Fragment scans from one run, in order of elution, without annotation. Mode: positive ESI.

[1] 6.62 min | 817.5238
| m/z | rel. int. |
|---|---|
| 407.2302 | 12 |
| 645.4132 | 9 |
| 651.4095 | 18 |
| 652.4195 | 12 |
| 663.4099 | 6 |
| 674.3939 | 6 |
| 731.4621 | 7 |
| 732.4676 | 152 |
| 733.4701 | 70 |
| 734.4738 | 20 |
| 735.4769 | 6 |
| 736.4722 | 6 |
| 761.4572 | 26 |
| 762.4616 | 13 |
| 814.5352 | 22 |
| 815.5369 | 11 |
| 815.5811 | 6 |
| 817.5239 | 999 |

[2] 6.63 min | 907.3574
| m/z | rel. int. |
|---|---|
| 124.0490 | 6 |
| 247.1444 | 10 |
| 407.2311 | 35 |
| 408.2351 | 9 |
| 488.2947 | 24 |
| 489.2972 | 10 |
| 515.1874 | 9 |
| 649.3947 | 7 |
| 651.4103 | 8 |
| 652.4143 | 8 |
| 663.4116 | 7 |
| 705.4086 | 5 |
| 730.4630 | 10 |
| 732.4667 | 15 |
| 744.4703 | 8 |
| 745.4525 | 5 |
| 746.4752 | 12 |
| 747.4989 | 5 |
| 763.4672 | 6 |
| 768.2932 | 7 |
| 808.3241 | 5 |
| 851.4970 | 6 |
| 886.3773 | 15 |
| 887.3804 | 20 |
| 904.5554 | 8 |
| 907.3569 | 999 |

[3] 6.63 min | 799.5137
| m/z | rel. int. |
|---|---|
| 151.0388 | 48 |
| 173.0481 | 14 |
| 184.0415 | 14 |
| 184.8593 | 18 |
| 219.0970 | 32 |
| 235.1028 | 13 |
| 279.1393 | 36 |
| 298.1223 | 16 |
| 346.7717 | 18 |
| 347.1464 | 14 |
| 360.2025 | 23 |
| 407.2296 | 347 |
| 408.2357 | 107 |
| 419.2075 | 14 |
| 429.1918 | 12 |
| 488.2956 | 355 |
| 489.3080 | 62 |
| 577.3517 | 13 |
| 578.3561 | 18 |
| 633.1535 | 36 |
| 651.4142 | 55 |
| 652.4334 | 33 |
| 653.4206 | 13 |
| 663.4111 | 133 |
| 664.4127 | 27 |
| 718.4479 | 17 |
| 721.4711 | 13 |
| 730.4556 | 34 |
| 731.4523 | 18 |
| 732.4685 | 160 |
| 733.4752 | 90 |
| 734.4658 | 14 |
| 744.4606 | 56 |
| 746.4897 | 14 |
| 797.5206 | 13 |
| 799.5134 | 999 |

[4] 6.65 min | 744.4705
| m/z | rel. int. |
|---|---|
| 614.3253 | 5 |
| 663.4090 | 101 |
| 664.4128 | 28 |
| 665.4155 | 8 |
| 688.4046 | 48 |
| 689.4056 | 16 |
| 690.4184 | 12 |
| 744.4701 | 999 |

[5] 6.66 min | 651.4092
| m/z | rel. int. |
|---|---|
| 184.8606 | 11 |
| 244.1100 | 42 |
| 279.1388 | 36 |
| 337.0916 | 24 |
| 440.2483 | 11 |
| 521.2720 | 13 |
| 593.3291 | 52 |
| 594.3317 | 12 |
| 595.3481 | 42 |
| 596.3450 | 26 |
| 649.3937 | 526 |
| 651.4089 | 999 |

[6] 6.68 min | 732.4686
| m/z | rel. int. |
|---|---|
| 279.1347 | 19 |
| 575.4981 | 43 |
| 577.5175 | 25 |
| 578.5197 | 27 |
| 651.4089 | 55 |
| 663.4109 | 397 |
| 664.4134 | 181 |
| 665.4175 | 41 |
| 674.3932 | 35 |
| 676.4073 | 27 |
| 730.4541 | 951 |
| 732.4686 | 999 |

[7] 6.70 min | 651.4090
| m/z | rel. int. |
|---|---|
| 132.9489 | 21 |
| 147.0446 | 22 |
| 169.1058 | 25 |
| 177.0549 | 23 |
| 184.8604 | 70 |
| 244.1062 | 103 |
| 245.1186 | 30 |
| 265.1317 | 19 |
| 279.1334 | 25 |
| 284.7933 | 32 |
| 310.1991 | 24 |
| 337.0889 | 48 |
| 343.1839 | 26 |
| 346.7766 | 30 |
| 413.2479 | 29 |
| 440.2398 | 22 |
| 519.2622 | 20 |
| 521.2673 | 32 |
| 593.3299 | 44 |
| 595.3426 | 57 |
| 649.3942 | 465 |
| 651.4091 | 999 |

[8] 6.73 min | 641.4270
| m/z | rel. int. |
|---|---|
| 173.0288 | 96 |
| 184.8601 | 78 |
| 187.0457 | 275 |
| 191.0411 | 88 |
| 205.0577 | 98 |
| 215.0451 | 661 |
| 216.0489 | 87 |
| 217.0627 | 150 |
| 219.0406 | 309 |
| 233.0569 | 553 |
| 234.0635 | 89 |
| 235.0736 | 223 |
| 243.0420 | 243 |
| 261.0555 | 519 |
| 261.1270 | 247 |
| 262.0582 | 100 |
| 263.0703 | 240 |
| 275.1087 | 125 |
| 279.0677 | 354 |
| 280.0745 | 115 |
| 289.0507 | 148 |
| 289.1265 | 932 |
| 290.1296 | 261 |
| 297.0815 | 86 |
| 307.0635 | 410 |
| 307.1356 | 136 |
| 317.1236 | 999 |
| 318.1253 | 159 |
| 325.0793 | 129 |
| 335.1375 | 231 |
| 363.2032 | 311 |
| 364.2083 | 104 |
| 381.1441 | 130 |
| 391.2009 | 484 |
| 392.2050 | 98 |
| 639.3942 | 108 |

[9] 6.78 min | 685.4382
| m/z | rel. int. |
|---|---|
| 83.0374 | 14 |
| 95.0383 | 14 |
| 120.9259 | 147 |
| 145.9608 | 23 |
| 163.9760 | 283 |
| 181.9913 | 28 |
| 184.8576 | 25 |
| 215.0479 | 11 |
| 233.0608 | 15 |
| 243.0444 | 10 |
| 243.1070 | 12 |
| 289.1257 | 26 |
| 307.0664 | 11 |
| 317.1253 | 20 |
| 335.1356 | 16 |
| 346.7797 | 19 |
| 356.1995 | 14 |
| 363.2071 | 13 |
| 387.1810 | 34 |
| 391.2005 | 36 |
| 415.2161 | 17 |
| 519.2574 | 67 |
| 520.2591 | 18 |
| 523.4694 | 158 |
| 524.4725 | 82 |
| 525.4797 | 14 |
| 543.4282 | 11 |
| 545.4503 | 152 |
| 546.4512 | 41 |
| 547.4691 | 32 |
| 548.4573 | 17 |
| 549.4832 | 12 |
| 641.4185 | 12 |
| 643.4357 | 118 |
| 644.4293 | 15 |
| 685.4389 | 999 |

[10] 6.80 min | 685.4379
| m/z | rel. int. |
|---|---|
| 97.0537 | 9 |
| 120.9258 | 109 |
| 123.0772 | 13 |
| 145.9640 | 10 |
| 163.9759 | 316 |
| 164.9749 | 9 |
| 184.8605 | 26 |
| 211.1789 | 21 |
| 230.0918 | 15 |
| 237.1986 | 9 |
| 239.2123 | 13 |
| 243.0400 | 10 |
| 243.1065 | 13 |
| 261.0583 | 11 |
| 289.1302 | 21 |
| 317.1217 | 12 |
| 335.1357 | 13 |
| 346.7779 | 21 |
| 381.1403 | 10 |
| 387.1826 | 25 |
| 391.2002 | 16 |
| 392.2057 | 16 |
| 407.2296 | 9 |
| 415.2148 | 9 |
| 519.2593 | 56 |
| 523.4677 | 209 |
| 524.4726 | 106 |
| 525.4668 | 10 |
| 545.4541 | 153 |
| 546.4554 | 48 |
| 547.4692 | 38 |
| 549.4916 | 30 |
| 643.4337 | 104 |
| 644.4385 | 29 |
| 683.5416 | 12 |
| 685.4379 | 999 |

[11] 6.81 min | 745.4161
| m/z | rel. int. |
|---|---|
| 184.8593 | 26 |
| 194.9747 | 71 |
| 279.1379 | 31 |
| 284.7917 | 24 |
| 607.3497 | 22 |
| 663.4108 | 999 |
| 664.4141 | 340 |
| 665.4171 | 93 |
| 666.4256 | 20 |
| 688.4102 | 24 |

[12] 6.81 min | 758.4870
| m/z | rel. int. |
|---|---|
| 120.9248 | 31 |
| 163.9752 | 16 |
| 184.8597 | 38 |
| 227.0773 | 21 |
| 229.1311 | 15 |
| 245.1112 | 24 |
| 344.1685 | 42 |
| 345.1754 | 34 |
| 346.7775 | 28 |
| 366.8432 | 15 |
| 407.2364 | 19 |
| 412.7956 | 16 |
| 519.2797 | 16 |
| 578.5092 | 15 |
| 589.3030 | 14 |
| 600.5034 | 21 |
| 603.5341 | 63 |
| 604.5471 | 16 |
| 702.4182 | 67 |
| 703.4288 | 15 |
| 755.4841 | 28 |
| 755.5573 | 19 |
| 756.4636 | 16 |
| 756.5161 | 40 |
| 758.4847 | 999 |

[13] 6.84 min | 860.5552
| m/z | rel. int. |
|---|---|
| 802.4735 | 6 |
| 804.4946 | 18 |
| 805.4932 | 12 |
| 858.5418 | 272 |
| 860.5562 | 999 |

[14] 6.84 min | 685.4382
| m/z | rel. int. |
|---|---|
| 81.0209 | 16 |
| 85.0535 | 11 |
| 95.0390 | 21 |
| 97.0571 | 17 |
| 120.9259 | 159 |
| 123.0780 | 19 |
| 125.0929 | 14 |
| 145.9610 | 18 |
| 163.9768 | 349 |
| 181.9899 | 14 |
| 184.8576 | 30 |
| 211.1794 | 20 |
| 221.1994 | 12 |
| 230.0871 | 20 |
| 237.2023 | 17 |
| 239.2109 | 26 |
| 243.1093 | 23 |
| 289.1273 | 17 |
| 387.1811 | 35 |
| 407.2365 | 20 |
| 408.2222 | 11 |
| 415.2101 | 13 |
| 421.1348 | 14 |
| 433.2258 | 31 |
| 519.2559 | 41 |
| 520.2559 | 15 |
| 523.4673 | 272 |
| 524.4712 | 125 |
| 545.4533 | 183 |
| 546.4537 | 49 |
| 547.4682 | 46 |
| 549.4857 | 165 |
| 643.4312 | 191 |
| 644.4390 | 46 |
| 645.4451 | 12 |
| 685.4385 | 999 |

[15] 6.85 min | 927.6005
| m/z | rel. int. |
|---|---|
| 90.9930 | 15 |
| 151.0400 | 24 |
| 219.0970 | 38 |
| 232.1081 | 6 |
| 251.0976 | 8 |
| 266.1255 | 14 |
| 279.1396 | 56 |
| 280.1412 | 10 |
| 298.1192 | 25 |
| 299.1201 | 6 |
| 347.1903 | 10 |
| 360.2048 | 24 |
| 379.1876 | 23 |
| 407.2319 | 125 |
| 408.2346 | 25 |
| 488.2929 | 10 |
| 535.3138 | 7 |
| 616.3827 | 98 |
| 617.3840 | 39 |
| 618.3769 | 7 |
| 663.4133 | 36 |
| 664.4155 | 13 |
| 708.4590 | 5 |
| 734.4707 | 12 |
| 791.4861 | 6 |
| 846.5458 | 8 |
| 847.5440 | 5 |
| 860.5608 | 18 |
| 861.5672 | 10 |
| 871.5410 | 5 |
| 924.3234 | 12 |
| 925.5905 | 16 |
| 927.5998 | 999 |

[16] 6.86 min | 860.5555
| m/z | rel. int. |
|---|---|
| 802.4761 | 7 |
| 804.4896 | 21 |
| 805.4939 | 10 |
| 858.5403 | 272 |
| 860.5559 | 999 |

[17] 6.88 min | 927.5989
| m/z | rel. int. |
|---|---|
| 90.9926 | 12 |
| 151.0399 | 13 |
| 169.0505 | 13 |
| 219.0989 | 26 |
| 251.0900 | 16 |
| 266.1284 | 18 |
| 279.1381 | 75 |
| 280.1449 | 13 |
| 291.1208 | 8 |
| 298.1202 | 48 |
| 360.2061 | 32 |
| 379.1842 | 15 |
| 407.2315 | 160 |
| 408.2330 | 43 |
| 488.2838 | 8 |
| 489.2982 | 8 |
| 531.1734 | 10 |
| 616.3829 | 114 |
| 617.3926 | 36 |
| 618.3884 | 8 |
| 663.4128 | 67 |
| 664.4117 | 28 |
| 734.4664 | 20 |
| 735.4792 | 14 |
| 846.5410 | 23 |
| 847.5379 | 13 |
| 858.5381 | 21 |
| 859.5533 | 13 |
| 860.5505 | 73 |
| 861.5657 | 28 |
| 862.5583 | 9 |
| 923.3406 | 10 |
| 924.3425 | 24 |
| 925.3411 | 11 |
| 925.6044 | 13 |
| 927.5995 | 999 |

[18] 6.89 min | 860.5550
| m/z | rel. int. |
|---|---|
| 777.4792 | 6 |
| 802.4739 | 7 |
| 804.4914 | 19 |
| 805.4930 | 9 |
| 858.5403 | 270 |
| 860.5560 | 999 |

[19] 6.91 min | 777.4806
| m/z | rel. int. |
|---|---|
| 279.1368 | 12 |
| 625.5200 | 5 |
| 721.4178 | 47 |
| 722.4179 | 16 |
| 723.4305 | 35 |
| 724.4344 | 10 |
| 777.4801 | 999 |

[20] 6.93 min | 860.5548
| m/z | rel. int. |
|---|---|
| 777.4834 | 14 |
| 779.4948 | 20 |
| 802.4747 | 15 |
| 804.4913 | 21 |
| 805.4958 | 10 |
| 858.5402 | 487 |
| 860.5546 | 999 |

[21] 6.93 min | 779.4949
| m/z | rel. int. |
|---|---|
| 721.4187 | 27 |
| 723.4324 | 30 |
| 777.4806 | 695 |
| 779.4952 | 999 |

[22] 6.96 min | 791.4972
| m/z | rel. int. |
|---|---|
| 549.4849 | 6 |
| 734.4731 | 17 |
| 735.4315 | 37 |
| 736.4324 | 19 |
| 791.4966 | 999 |

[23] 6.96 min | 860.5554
| m/z | rel. int. |
|---|---|
| 777.4802 | 29 |
| 778.4825 | 14 |
| 779.4944 | 61 |
| 780.5015 | 22 |
| 791.4966 | 43 |
| 792.5001 | 21 |
| 802.4781 | 16 |
| 804.4883 | 21 |
| 805.5045 | 9 |
| 858.5397 | 438 |
| 860.5547 | 999 |

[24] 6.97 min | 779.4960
| m/z | rel. int. |
|---|---|
| 721.4187 | 33 |
| 722.4226 | 15 |
| 723.4312 | 36 |
| 777.4805 | 707 |
| 779.4957 | 999 |

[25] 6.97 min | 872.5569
| m/z | rel. int. |
|---|---|
| 734.4743 | 56 |
| 735.4752 | 22 |
| 791.4981 | 113 |
| 792.5008 | 58 |
| 793.4996 | 13 |
| 816.4902 | 19 |
| 817.4963 | 9 |
| 872.5564 | 999 |

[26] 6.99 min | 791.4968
| m/z | rel. int. |
|---|---|
| 734.4749 | 6 |
| 735.4331 | 41 |
| 736.4362 | 16 |
| 791.4970 | 999 |

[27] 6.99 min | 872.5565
| m/z | rel. int. |
|---|---|
| 734.4730 | 39 |
| 735.4778 | 17 |
| 791.4960 | 146 |
| 792.4997 | 70 |
| 793.5002 | 13 |
| 816.4918 | 23 |
| 817.4999 | 9 |
| 818.5060 | 6 |
| 872.5557 | 999 |

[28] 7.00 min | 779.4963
| m/z | rel. int. |
|---|---|
| 721.4155 | 19 |
| 722.4241 | 10 |
| 723.4311 | 37 |
| 724.4329 | 15 |
| 777.4796 | 399 |
| 779.4958 | 999 |

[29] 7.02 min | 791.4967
| m/z | rel. int. |
|---|---|
| 735.4323 | 39 |
| 736.4357 | 16 |
| 791.4969 | 999 |

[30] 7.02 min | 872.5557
| m/z | rel. int. |
|---|---|
| 734.4740 | 59 |
| 735.4730 | 20 |
| 791.4962 | 645 |
| 792.4993 | 281 |
| 793.5036 | 81 |
| 816.4924 | 22 |
| 872.5557 | 999 |

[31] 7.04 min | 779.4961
| m/z | rel. int. |
|---|---|
| 279.1408 | 10 |
| 649.3586 | 11 |
| 721.4136 | 20 |
| 722.4145 | 10 |
| 723.4310 | 36 |
| 723.5039 | 16 |
| 724.4496 | 10 |
| 777.4819 | 404 |
| 779.4960 | 999 |

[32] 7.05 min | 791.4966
| m/z | rel. int. |
|---|---|
| 735.4313 | 42 |
| 736.4349 | 17 |
| 791.4963 | 999 |

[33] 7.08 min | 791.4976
| m/z | rel. int. |
|---|---|
| 661.3578 | 6 |
| 735.4323 | 38 |
| 736.4363 | 16 |
| 791.4975 | 999 |

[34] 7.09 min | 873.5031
| m/z | rel. int. |
|---|---|
| 734.4760 | 72 |
| 735.4758 | 29 |
| 791.4968 | 999 |
| 792.5008 | 432 |
| 793.5045 | 121 |
| 794.5063 | 20 |

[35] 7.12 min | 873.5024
| m/z | rel. int. |
|---|---|
| 734.4728 | 132 |
| 735.4778 | 66 |
| 791.4974 | 999 |
| 792.5012 | 414 |
| 793.5056 | 117 |

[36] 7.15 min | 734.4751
| m/z | rel. int. |
|---|---|
| 120.9266 | 99 |
| 121.0617 | 14 |
| 138.9407 | 10 |
| 145.9632 | 13 |
| 163.9760 | 262 |
| 167.9490 | 76 |
| 184.8589 | 13 |
| 185.9618 | 46 |
| 194.9806 | 8 |
| 237.1963 | 22 |
| 265.2321 | 18 |
| 299.1797 | 34 |
| 301.1937 | 47 |
| 413.1997 | 91 |
| 414.2025 | 25 |
| 415.2149 | 24 |
| 416.2219 | 12 |
| 435.1774 | 13 |
| 441.2319 | 15 |
| 456.2360 | 10 |
| 459.2422 | 10 |
| 478.2272 | 65 |
| 479.2286 | 16 |
| 480.2410 | 24 |
| 549.4893 | 10 |
| 575.5020 | 208 |
| 576.5056 | 63 |
| 597.4843 | 225 |
| 598.4911 | 39 |
| 615.4876 | 18 |
| 691.4363 | 32 |
| 692.4304 | 14 |
| 695.4656 | 151 |
| 696.4655 | 35 |
| 732.4666 | 19 |
| 734.4739 | 999 |

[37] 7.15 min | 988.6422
| m/z | rel. int. |
|---|---|
| 217.0774 | 20 |
| 734.4706 | 11 |
| 735.4670 | 6 |
| 760.4933 | 6 |
| 761.4932 | 7 |
| 791.4928 | 15 |
| 792.4957 | 8 |
| 930.5602 | 5 |
| 932.5801 | 9 |
| 986.6288 | 253 |
| 988.6420 | 999 |

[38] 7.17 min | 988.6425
| m/z | rel. int. |
|---|---|
| 217.0806 | 8 |
| 329.1458 | 5 |
| 734.4721 | 8 |
| 761.4894 | 5 |
| 932.5860 | 6 |
| 933.5821 | 7 |
| 986.6276 | 238 |
| 988.6428 | 999 |

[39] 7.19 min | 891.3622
| m/z | rel. int. |
|---|---|
| 55.9406 | 10 |
| 120.9274 | 30 |
| 163.9749 | 47 |
| 207.0382 | 13 |
| 229.1343 | 9 |
| 415.1347 | 38 |
| 416.1349 | 12 |
| 433.3242 | 11 |
| 475.1277 | 11 |
| 549.4881 | 15 |
| 571.4751 | 13 |
| 572.4695 | 11 |
| 669.4485 | 23 |
| 712.4950 | 89 |
| 713.4874 | 34 |
| 734.4680 | 25 |
| 735.4742 | 17 |
| 760.4893 | 10 |
| 761.5036 | 11 |
| 887.5873 | 52 |
| 888.5709 | 23 |
| 889.5588 | 15 |
| 891.3632 | 999 |

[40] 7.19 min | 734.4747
| m/z | rel. int. |
|---|---|
| 120.9264 | 112 |
| 123.0792 | 9 |
| 124.8996 | 15 |
| 145.9602 | 14 |
| 163.9767 | 284 |
| 167.9485 | 96 |
| 181.9894 | 10 |
| 185.9613 | 62 |
| 197.0490 | 9 |
| 237.1999 | 13 |
| 299.1768 | 23 |
| 301.1948 | 47 |
| 413.1980 | 86 |
| 414.1992 | 39 |
| 415.2097 | 31 |
| 416.2188 | 19 |
| 435.1797 | 20 |
| 437.2014 | 11 |
| 441.2321 | 19 |
| 456.2367 | 17 |
| 459.2493 | 19 |
| 478.2245 | 69 |
| 479.2308 | 18 |
| 480.2391 | 36 |
| 481.2439 | 12 |
| 549.4866 | 11 |
| 575.5026 | 196 |
| 576.5033 | 45 |
| 597.4856 | 215 |
| 598.4853 | 35 |
| 615.5140 | 9 |
| 691.4256 | 34 |
| 695.4637 | 137 |
| 696.4625 | 20 |
| 732.4543 | 14 |
| 734.4749 | 999 |

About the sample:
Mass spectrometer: impact HD
Medium: DSMZ medium 535
Extract: methanol
Run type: medium control
Setting: growth temperature 28 C
Title: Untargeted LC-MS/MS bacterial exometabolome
